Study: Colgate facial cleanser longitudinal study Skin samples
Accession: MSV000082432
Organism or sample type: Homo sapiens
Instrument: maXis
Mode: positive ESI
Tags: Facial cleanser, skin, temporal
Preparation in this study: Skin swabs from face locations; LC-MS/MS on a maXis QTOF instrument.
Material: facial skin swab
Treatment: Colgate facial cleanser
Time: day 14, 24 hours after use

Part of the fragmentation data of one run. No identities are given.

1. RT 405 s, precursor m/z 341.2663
1) 181.1255, 55
2) 245.2235, 56
3) 262.0589, 72
4) 271.0837, 69
5) 275.1122, 67
6) 291.2633, 71
7) 295.2191, 76
8) 323.2483, 70
9) 339.2502, 126
10) 341.2648, 999

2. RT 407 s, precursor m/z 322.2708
1) 145.0984, 26
2) 163.1085, 26
3) 173.1335, 19
4) 219.1279, 26
5) 235.2029, 19
6) 247.2122, 19
7) 271.2530, 20
8) 275.1835, 24
9) 303.2362, 24
10) 322.2688, 999

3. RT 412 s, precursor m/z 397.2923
1) 133.1075, 151
2) 135.0807, 149
3) 141.0921, 128
4) 159.1137, 175
5) 181.0584, 160
6) 223.1290, 171
7) 296.2935, 130
8) 395.2651, 191
9) 395.2915, 223
10) 397.2932, 999

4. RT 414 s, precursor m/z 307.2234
1) 97.0605, 43
2) 203.1353, 44
3) 242.1905, 40
4) 251.1297, 46
5) 263.2079, 57
6) 270.2419, 39
7) 289.1908, 41
8) 305.1960, 39
9) 305.2406, 64
10) 307.2202, 999

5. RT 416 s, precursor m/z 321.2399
1) 119.0849, 63
2) 133.1066, 45
3) 147.1151, 58
4) 201.0887, 45
5) 257.2245, 46
6) 259.1800, 41
7) 281.2452, 41
8) 319.2231, 510
9) 319.2570, 43
10) 321.2374, 999

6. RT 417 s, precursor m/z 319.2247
1) 89.0580, 31
2) 133.1048, 29
3) 147.1143, 29
4) 221.0318, 28
5) 228.1569, 23
6) 261.1714, 25
7) 275.2082, 29
8) 277.2181, 30
9) 291.2512, 25
10) 319.2214, 999

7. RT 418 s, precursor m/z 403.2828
1) 206.1923, 77
2) 255.2321, 81
3) 258.1970, 99
4) 273.1987, 73
5) 281.2517, 69
6) 293.2860, 75
7) 343.1638, 69
8) 401.2709, 88
9) 401.3055, 105
10) 403.2868, 999

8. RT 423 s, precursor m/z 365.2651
1) 111.0485, 35
2) 111.1155, 44
3) 145.0764, 35
4) 159.1135, 88
5) 205.1565, 40
6) 259.2340, 43
7) 261.2592, 47
8) 324.1737, 41
9) 324.2112, 35
10) 365.2631, 999

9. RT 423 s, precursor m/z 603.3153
1) 239.0868, 16
2) 243.1199, 21
3) 265.1052, 24
4) 483.3682, 73
5) 499.3622, 16
6) 523.3621, 15
7) 523.4298, 35
8) 524.4418, 23
9) 601.3959, 18
10) 603.3191, 999

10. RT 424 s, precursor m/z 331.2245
1) 95.0825, 263
2) 97.1010, 118
3) 109.1042, 78
4) 151.0919, 115
5) 165.1257, 76
6) 221.2126, 103
7) 237.2195, 127
8) 271.1966, 84
9) 329.2592, 80
10) 331.2205, 999

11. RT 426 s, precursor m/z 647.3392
1) 285.2814, 57
2) 347.2599, 95
3) 435.3167, 55
4) 527.3951, 103
5) 567.4260, 76
6) 567.4611, 55
7) 568.4534, 79
8) 645.3928, 77
9) 645.4451, 84
10) 647.3436, 999

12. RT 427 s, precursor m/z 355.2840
1) 95.0831, 116
2) 107.0828, 78
3) 155.1378, 72
4) 245.2246, 294
5) 246.2281, 118
6) 263.2352, 342
7) 264.2436, 149
8) 337.2696, 150
9) 353.2680, 109
10) 355.2802, 999
